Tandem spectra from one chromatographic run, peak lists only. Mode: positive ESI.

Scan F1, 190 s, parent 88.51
86.004 ... 999
76.999 ... 472
79.022 ... 95
77.989 ... 45

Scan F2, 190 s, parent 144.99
122.019 ... 999
121.966 ... 788
114.986 ... 670
79.022 ... 644
123.992 ... 600
134.920 ... 350
103.956 ... 86
116.910 ... 64
84.960 ... 55
104.009 ... 28
105.981 ... 25
97.008 ... 25

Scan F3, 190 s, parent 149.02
149.023 ... 999
121.029 ... 134
116.967 ... 120
108.017 ... 47
115.970 ... 33
80.946 ... 24
121.039 ... 22
79.950 ... 22
138.018 ... 20
131.050 ... 17
138.986 ... 12
139.009 ... 12
93.070 ... 9
121.966 ... 8

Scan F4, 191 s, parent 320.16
264.100 ... 999
320.164 ... 404
263.097 ... 398
247.074 ... 378
75.064 ... 236
246.069 ... 155
190.043 ... 112
191.048 ... 97
180.984 ... 67
162.974 ... 52
181.986 ... 35
163.976 ... 32
76.065 ... 30

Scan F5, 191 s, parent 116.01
86.004 ... 999
75.027 ... 477
76.999 ... 462
93.037 ... 435
107.000 ... 333
95.009 ... 235
79.022 ... 51
108.996 ... 32
92.949 ... 32
88.076 ... 30

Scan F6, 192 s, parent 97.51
86.004 ... 999
76.999 ... 444
95.009 ... 208
79.022 ... 78

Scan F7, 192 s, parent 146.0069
116.006 ... 999
107.000 ... 332
125.011 ... 164
87.045 ... 84
86.004 ... 72
76.999 ... 32
79.022 ... 25

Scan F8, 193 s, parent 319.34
263.097 ... 999
246.070 ... 374
190.044 ... 154
262.104 ... 101
162.974 ... 59
75.064 ... 56
245.082 ... 40
130.123 ... 30
180.984 ... 29
76.065 ... 23
188.049 ... 22
189.052 ... 21

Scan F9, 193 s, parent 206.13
206.129 ... 999
147.055 ... 701
164.082 ... 683
121.076 ... 381
189.103 ... 58
104.050 ... 19
146.072 ... 18
86.011 ... 16
182.980 ... 16
203.897 ... 16

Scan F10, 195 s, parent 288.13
97.065 ... 999
146.063 ... 447
192.069 ... 183
130.069 ... 159
128.053 ... 104
113.042 ... 47
174.059 ... 36
79.055 ... 33
288.126 ... 31
242.121 ... 24

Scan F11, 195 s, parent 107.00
86.004 ... 999
76.999 ... 473
79.055 ... 242
95.009 ... 223
79.022 ... 77
91.055 ... 42
107.000 ... 41

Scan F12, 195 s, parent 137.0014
116.005 ... 999
107.000 ... 567
86.004 ... 296
76.999 ... 162
97.995 ... 67
125.011 ... 48
95.009 ... 46
108.995 ... 33
79.022 ... 30

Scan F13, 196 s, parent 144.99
122.019 ... 999
121.966 ... 896
79.022 ... 646
114.986 ... 561
123.992 ... 502
134.920 ... 273
103.956 ... 131
84.960 ... 48
105.981 ... 45
116.909 ... 31
104.009 ... 28
97.008 ... 24

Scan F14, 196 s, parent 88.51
86.004 ... 999
76.999 ... 420
79.022 ... 90
77.989 ... 32

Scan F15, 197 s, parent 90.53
86.004 ... 999
79.018 ... 767
88.005 ... 513
76.999 ... 430
88.000 ... 340
88.024 ... 189
77.989 ... 61
78.995 ... 54

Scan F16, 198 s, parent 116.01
86.004 ... 999
75.027 ... 838
76.999 ... 718
93.037 ... 634
107.000 ... 418
95.009 ... 305
79.022 ... 195
88.076 ... 47

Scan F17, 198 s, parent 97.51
86.004 ... 999
76.999 ... 443
95.009 ... 208
79.022 ... 90

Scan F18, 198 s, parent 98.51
86.004 ... 999
76.999 ... 499
95.009 ... 213
87.004 ... 150
79.022 ... 82
81.070 ... 65
80.946 ... 42
77.999 ... 36

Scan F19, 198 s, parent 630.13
303.050 ... 999
85.029 ... 676
377.017 ... 400
219.017 ... 230
485.039 ... 131
129.055 ... 117
419.030 ... 109
185.012 ... 105
359.009 ... 94
503.050 ... 94
158.997 ... 90
201.007 ... 88
401.019 ... 74
304.053 ... 72

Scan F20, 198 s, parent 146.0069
116.006 ... 999
107.000 ... 376
87.045 ... 104
125.010 ... 95
86.004 ... 90
79.022 ... 63
97.995 ... 25

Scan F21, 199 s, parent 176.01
116.006 ... 999
107.000 ... 527
146.007 ... 157
125.011 ... 88
137.002 ... 84
97.995 ... 53
86.004 ... 33
76.999 ... 23

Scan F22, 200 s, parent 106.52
86.004 ... 999
76.999 ... 531
79.055 ... 256
95.009 ... 243
79.022 ... 91
91.055 ... 24
95.050 ... 22

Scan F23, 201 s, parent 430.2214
116.071 ... 999
189.091 ... 489
430.222 ... 475
151.075 ... 293
327.159 ... 247
165.091 ... 147
370.201 ... 117
329.174 ... 51
296.141 ... 37
255.065 ... 34
174.068 ... 30
191.107 ... 26
412.212 ... 21
206.118 ... 21

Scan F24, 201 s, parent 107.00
86.004 ... 999
76.999 ... 432
79.055 ... 274
95.009 ... 194
79.022 ... 89
91.055 ... 33
107.000 ... 31

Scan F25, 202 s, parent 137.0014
116.005 ... 999
107.000 ... 596
86.004 ... 279
76.999 ... 152
97.995 ... 57
95.009 ... 55
125.011 ... 50
108.995 ... 43
79.022 ... 30

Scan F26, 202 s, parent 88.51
86.004 ... 999
76.999 ... 465
79.022 ... 81
77.989 ... 36

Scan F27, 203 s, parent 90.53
88.005 ... 999
86.004 ... 984
79.018 ... 941
76.999 ... 591
88.000 ... 403
78.995 ... 152
88.023 ... 131
85.967 ... 57

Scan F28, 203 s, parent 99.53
86.004 ... 999
76.999 ... 464
95.009 ... 238
81.070 ... 199
87.002 ... 109
88.005 ... 86
79.022 ... 82
88.000 ... 66
77.997 ... 61
79.055 ... 50
80.946 ... 32
78.995 ... 30
83.086 ... 28
96.007 ... 24

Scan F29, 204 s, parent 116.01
86.004 ... 999
75.027 ... 540
93.037 ... 534
76.999 ... 495
107.000 ... 443
95.009 ... 82
108.995 ... 61
112.912 ... 35
84.981 ... 35

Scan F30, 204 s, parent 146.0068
116.005 ... 999
107.000 ... 256
125.011 ... 95
86.004 ... 80
87.045 ... 49
79.022 ... 30
76.999 ... 26

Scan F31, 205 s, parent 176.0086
116.005 ... 999
107.000 ... 524
146.007 ... 132
137.002 ... 98
125.011 ... 85
97.995 ... 58
86.004 ... 23

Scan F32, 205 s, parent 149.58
116.966 ... 999
139.982 ... 562
80.946 ... 391
148.063 ... 354
136.076 ... 311
98.956 ... 170
108.017 ... 169
142.069 ... 122
105.963 ... 111
116.005 ... 98
138.018 ... 96
121.029 ... 96
144.961 ... 74
133.040 ... 73

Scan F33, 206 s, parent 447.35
299.158 ... 999
298.153 ... 287
329.114 ... 61
361.029 ... 52
338.019 ... 51
274.694 ... 47
443.183 ... 46

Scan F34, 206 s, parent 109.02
86.004 ... 999
76.999 ... 419
95.009 ... 207
81.070 ... 177
79.022 ... 91
88.001 ... 74
79.055 ... 40
81.034 ... 36
78.995 ... 35

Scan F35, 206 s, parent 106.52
86.004 ... 999
76.999 ... 470
95.009 ... 231
79.055 ... 200
79.022 ... 85

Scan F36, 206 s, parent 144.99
121.966 ... 999
122.019 ... 946
79.022 ... 526
114.986 ... 515
123.992 ... 407
134.920 ... 230
103.956 ... 148
104.009 ... 53
84.960 ... 47
93.037 ... 43
105.981 ... 42
97.008 ... 24
89.060 ... 22
90.948 ... 21

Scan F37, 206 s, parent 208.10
166.050 ... 999
208.097 ... 604
149.023 ... 174
123.044 ... 86
79.055 ... 31
105.034 ... 31

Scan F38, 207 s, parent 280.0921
259.087 ... 999
150.027 ... 663
149.023 ... 520
231.061 ... 347
237.062 ... 179
252.077 ... 168
251.059 ... 147
83.061 ... 82

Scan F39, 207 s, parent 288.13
97.065 ... 999
146.063 ... 409
192.069 ... 272
128.053 ... 174
130.069 ... 119
98.072 ... 49
258.194 ... 40
99.080 ... 39
226.126 ... 35
113.042 ... 33
79.055 ... 25
252.105 ... 24
100.112 ... 22
174.058 ... 22

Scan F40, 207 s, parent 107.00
86.004 ... 999
76.999 ... 439
95.009 ... 214
79.055 ... 214
79.022 ... 77
107.000 ... 30
91.055 ... 24

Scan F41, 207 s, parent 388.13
297.147 ... 999
388.132 ... 869
187.087 ... 738
298.155 ... 225
296.139 ... 212
282.124 ... 208
328.111 ... 204
149.071 ... 182
281.115 ... 104
162.079 ... 49
149.083 ... 47
296.083 ... 27

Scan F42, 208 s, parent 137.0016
116.005 ... 999
107.000 ... 591
86.004 ... 286
76.999 ... 153
97.995 ... 62
95.009 ... 55
125.011 ... 43
108.995 ... 37
79.022 ... 30

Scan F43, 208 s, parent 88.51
86.004 ... 999
76.999 ... 473
79.022 ... 89
77.989 ... 30

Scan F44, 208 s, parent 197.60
187.087 ... 999
123.024 ... 385
109.045 ... 320
189.096 ... 207
174.079 ... 163
191.087 ... 151
110.060 ... 105
94.047 ... 99
146.084 ... 99
147.060 ... 92
134.070 ... 87
119.061 ... 83
161.076 ... 34
188.090 ... 31

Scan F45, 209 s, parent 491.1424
149.071 ... 999
282.123 ... 795
297.147 ... 766
149.084 ... 205
162.079 ... 204
182.063 ... 87
136.076 ... 77
121.089 ... 58
328.111 ... 56
279.136 ... 55
296.139 ... 43
268.144 ... 41
278.128 ... 40
267.136 ... 38

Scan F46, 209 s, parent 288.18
97.065 ... 999
146.063 ... 414
98.072 ... 315
288.181 ... 293
192.069 ... 250
99.079 ... 236
128.053 ... 156
130.068 ... 88
218.128 ... 63
226.126 ... 37
258.196 ... 31
79.055 ... 31
113.042 ... 28
174.059 ... 26

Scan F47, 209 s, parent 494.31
494.311 ... 999
100.112 ... 257
149.071 ... 137
283.127 ... 107
298.150 ... 101
150.074 ... 66
282.124 ... 46
297.146 ... 45
271.169 ... 38
261.184 ... 27
149.083 ... 24
289.179 ... 24
299.162 ... 19
201.164 ... 18

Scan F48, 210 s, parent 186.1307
163.115 ... 999
145.104 ... 332
79.022 ... 272
75.027 ... 251
93.037 ... 213
127.094 ... 147
95.016 ... 127
77.006 ... 117
107.053 ... 87
181.125 ... 41
121.068 ... 26
158.954 ... 22
98.881 ... 21
175.974 ... 21

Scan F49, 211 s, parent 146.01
116.005 ... 999
107.000 ... 380
125.011 ... 95
87.045 ... 65
79.022 ... 46
86.004 ... 34
76.999 ... 27

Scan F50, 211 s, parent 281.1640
108.081 ... 999
281.165 ... 386
196.112 ... 341
158.060 ... 181
84.081 ... 149
122.096 ... 142
198.127 ... 126
130.065 ... 111
198.092 ... 88
150.091 ... 78
168.081 ... 75
264.138 ... 62
144.081 ... 54
84.045 ... 50

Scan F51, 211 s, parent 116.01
86.004 ... 999
75.027 ... 948
93.037 ... 681
84.053 ... 447
76.999 ... 337
95.009 ... 297
107.000 ... 128
79.022 ... 79
88.076 ... 72
98.069 ... 69
90.078 ... 57

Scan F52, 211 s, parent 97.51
86.004 ... 999
76.999 ... 441
95.009 ... 250
79.022 ... 84

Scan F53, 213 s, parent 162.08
120.056 ... 999
145.051 ... 853
162.077 ... 588
135.067 ... 107
138.986 ... 32

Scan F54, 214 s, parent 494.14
149.071 ... 999
298.150 ... 910
283.127 ... 822
150.074 ... 547
282.123 ... 330
297.147 ... 303
149.083 ... 211
162.079 ... 201
163.082 ... 138
100.112 ... 136
150.087 ... 124
136.076 ... 93
300.156 ... 83
299.152 ... 81

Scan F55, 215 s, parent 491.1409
149.071 ... 999
282.123 ... 811
297.147 ... 770
162.079 ... 225
149.083 ... 210
121.089 ... 100
182.063 ... 92
328.111 ... 58
279.136 ... 53
136.076 ... 52
267.136 ... 51
296.139 ... 42
268.144 ... 42
83.050 ... 39

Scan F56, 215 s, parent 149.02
149.023 ... 999
121.029 ... 160
134.047 ... 31
115.970 ... 24
131.049 ... 11
138.986 ... 10
121.101 ... 10
79.949 ... 8
139.009 ... 8
93.034 ... 8
93.070 ... 8
121.966 ... 7
131.086 ... 7
107.085 ... 6

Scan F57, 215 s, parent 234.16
163.081 ... 999
164.086 ... 548
121.059 ... 460
162.077 ... 318
146.055 ... 309
120.056 ... 252
122.063 ... 162
147.059 ... 155
145.051 ... 103
136.070 ... 82
234.162 ... 68
135.067 ... 37
122.056 ... 34
137.075 ... 23

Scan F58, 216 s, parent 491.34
149.071 ... 999
282.123 ... 790
297.147 ... 736
162.079 ... 227
149.084 ... 198
83.050 ... 125
182.063 ... 91
121.089 ... 77
136.076 ... 68
328.111 ... 60
279.136 ... 55
267.136 ... 45
296.139 ... 44
268.144 ... 37

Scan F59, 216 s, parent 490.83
149.071 ... 999
282.123 ... 793
297.147 ... 775
149.084 ... 210
162.079 ... 209
83.050 ... 207
182.063 ... 93
121.089 ... 83
136.076 ... 66
279.136 ... 62
328.111 ... 57
158.117 ... 55
296.139 ... 47
267.137 ... 42

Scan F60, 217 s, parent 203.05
144.044 ... 999
203.050 ... 673
186.055 ... 80
168.081 ... 67
167.073 ... 33

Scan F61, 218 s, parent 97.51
86.004 ... 999
76.999 ... 456
95.009 ... 234
79.022 ... 87

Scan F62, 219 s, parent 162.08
120.056 ... 999
145.051 ... 848
162.077 ... 607
135.067 ... 111
138.986 ... 75
78.034 ... 21

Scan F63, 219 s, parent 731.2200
349.085 ... 999
122.060 ... 942
160.043 ... 913
217.061 ... 451
264.098 ... 303
275.066 ... 303
207.076 ... 197
311.102 ... 193
179.082 ... 150
189.067 ... 130
162.055 ... 123
114.037 ... 105
366.111 ... 104
190.050 ... 83

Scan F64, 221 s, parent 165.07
165.071 ... 999
123.024 ... 807
141.978 ... 153
84.960 ... 34
154.052 ... 18

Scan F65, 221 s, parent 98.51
86.004 ... 999
76.999 ... 441
87.005 ... 311
95.009 ... 228
81.070 ... 150
79.022 ... 71
78.000 ... 61
80.946 ... 49
79.055 ... 24

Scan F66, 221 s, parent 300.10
243.076 ... 999
165.029 ... 151
226.073 ... 136

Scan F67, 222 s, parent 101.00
83.050 ... 999
82.012 ... 332
101.003 ... 281
87.002 ... 81
91.922 ... 43

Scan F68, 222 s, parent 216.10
216.102 ... 999
174.091 ... 453
198.091 ... 192
159.068 ... 68
201.078 ... 28
188.107 ... 20
183.068 ... 19
170.097 ... 18
173.084 ... 16
155.073 ... 14
186.054 ... 11

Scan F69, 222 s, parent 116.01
93.037 ... 999
75.027 ... 989
86.004 ... 501
76.999 ... 379
88.076 ... 138
107.000 ... 120
95.009 ... 73

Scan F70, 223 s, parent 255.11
255.110 ... 999
100.112 ... 87
101.003 ... 6
176.951 ... 6

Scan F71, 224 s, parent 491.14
149.071 ... 999
282.123 ... 829
297.147 ... 782
162.079 ... 225
149.084 ... 217
182.063 ... 93
136.076 ... 84
328.111 ... 63
121.089 ... 59
279.137 ... 54
296.139 ... 43
267.136 ... 39
278.128 ... 33
268.144 ... 32

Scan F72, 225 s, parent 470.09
149.071 ... 999
282.123 ... 825
297.147 ... 778
162.079 ... 220
149.083 ... 205
136.076 ... 75
121.089 ... 71
279.136 ... 60
296.139 ... 44
267.136 ... 44
278.128 ... 44
268.144 ... 37
328.111 ... 28
266.128 ... 25

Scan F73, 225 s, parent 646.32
249.098 ... 999
221.103 ... 781
624.816 ... 435
130.097 ... 321
110.072 ... 231
596.784 ... 224
637.805 ... 204
112.087 ... 171
159.092 ... 171
609.778 ... 146
176.082 ... 141
625.317 ... 140
192.113 ... 97
638.307 ... 96

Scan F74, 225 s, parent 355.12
297.147 ... 999
149.071 ... 552
355.122 ... 497
282.123 ... 481
296.139 ... 330
281.116 ... 189
149.084 ... 119
162.079 ... 119
328.111 ... 51
136.076 ... 45
121.089 ... 45
280.108 ... 30
267.136 ... 29
279.136 ... 27

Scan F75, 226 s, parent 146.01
116.006 ... 999
107.000 ... 412
87.045 ... 107
125.010 ... 87
86.004 ... 65
97.995 ... 28
76.999 ... 23
84.082 ... 23

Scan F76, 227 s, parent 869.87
297.147 ... 999
149.071 ... 679
282.123 ... 552
470.087 ... 289
162.079 ... 129
149.083 ... 127
298.149 ... 79
249.098 ... 59
136.076 ... 39
121.089 ... 38
279.135 ... 37
328.111 ... 33
268.145 ... 31
283.127 ... 30

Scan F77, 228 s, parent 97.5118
86.004 ... 999
76.999 ... 500
95.009 ... 250
79.022 ... 97

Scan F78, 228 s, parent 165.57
136.076 ... 999
151.099 ... 583
121.089 ... 94
150.091 ... 74
122.097 ... 58
137.079 ... 44
108.081 ... 32
152.102 ... 29
137.017 ... 25

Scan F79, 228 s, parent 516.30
202.144 ... 999
516.295 ... 249
189.091 ... 163
370.201 ... 161
116.071 ... 113
327.159 ... 107
151.075 ... 93
165.091 ... 61
412.211 ... 32
430.221 ... 27
329.175 ... 24
219.125 ... 23

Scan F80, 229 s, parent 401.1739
97.065 ... 999
200.074 ... 347
115.058 ... 159
156.084 ... 135
130.069 ... 114
159.047 ... 112
182.063 ... 103
130.050 ... 66
154.069 ... 52
227.085 ... 47
112.039 ... 46
98.097 ... 45
171.095 ... 39
113.042 ... 38

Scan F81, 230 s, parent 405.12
405.117 ... 999
344.100 ... 540
387.106 ... 130
304.068 ... 36
136.076 ... 33
333.096 ... 31
249.098 ... 28
361.127 ... 24
388.090 ... 22
348.059 ... 17
221.103 ... 16
324.094 ... 13
316.069 ... 11
130.065 ... 11

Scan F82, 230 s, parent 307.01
276.995 ... 999
165.066 ... 811
259.992 ... 252
231.002 ... 116
243.002 ... 114
84.943 ... 48
132.057 ... 46
208.033 ... 36
206.037 ... 33
271.993 ... 31
148.063 ... 29
129.964 ... 22
170.060 ... 20

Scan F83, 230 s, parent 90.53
79.018 ... 999
88.005 ... 722
86.004 ... 468
88.024 ... 357
88.000 ... 330
76.999 ... 141
78.996 ... 96

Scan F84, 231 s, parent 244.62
99.092 ... 999
169.097 ... 381
231.102 ... 378
114.115 ... 244
151.087 ... 59
86.084 ... 52
113.108 ... 29

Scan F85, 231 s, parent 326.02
277.999 ... 999
166.069 ... 361
165.066 ... 149
260.996 ... 148
244.006 ... 110
311.072 ... 110
276.995 ... 96
232.006 ... 63
100.112 ... 47
84.942 ... 29
272.996 ... 25
259.993 ... 23
133.060 ... 23
295.720 ... 23

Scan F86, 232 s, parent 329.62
149.071 ... 999
182.063 ... 919
297.147 ... 479
282.123 ... 461
168.102 ... 299
150.091 ... 148
162.079 ... 128
151.099 ... 125
120.081 ... 110
136.076 ... 108
283.126 ... 105
121.089 ... 76
296.139 ... 66
150.074 ... 60

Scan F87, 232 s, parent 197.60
187.087 ... 999
123.024 ... 338
191.086 ... 210
109.045 ... 197
189.096 ... 154
174.079 ... 141
110.060 ... 124
147.060 ... 109
134.070 ... 103
188.090 ... 71
95.061 ... 68
94.047 ... 66
135.060 ... 65
146.084 ... 59

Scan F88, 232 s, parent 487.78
160.043 ... 999
114.037 ... 468
349.086 ... 426
122.060 ... 340
217.061 ... 223
275.065 ... 139
87.027 ... 46
162.055 ... 42
154.946 ... 41
179.082 ... 41
352.353 ... 39
161.072 ... 35
119.002 ... 34

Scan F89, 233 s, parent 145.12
122.019 ... 999
79.022 ... 249
121.966 ... 200
123.991 ... 143
114.987 ... 121
93.037 ... 53
104.009 ... 47
75.027 ... 47
77.006 ... 42
134.920 ... 39
95.016 ... 28
97.008 ... 27
84.960 ... 27
85.029 ... 26

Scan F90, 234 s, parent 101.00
83.050 ... 999
82.012 ... 241
101.004 ... 235
87.002 ... 179
77.997 ... 72
76.999 ... 57
83.086 ... 49

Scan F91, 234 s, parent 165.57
136.076 ... 999
151.099 ... 591
121.089 ... 82
150.091 ... 76
122.097 ... 55
137.079 ... 43
152.102 ... 36
108.081 ... 33
137.017 ... 28

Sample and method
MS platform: Q Exactive
Run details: material: mixture of 137 standard compounds; method: Q Exactive; run type: standard; dose: 10 uM
Dataset: 137 Standarts QE No Background
Keywords: Calibration Curve, 137 Standards
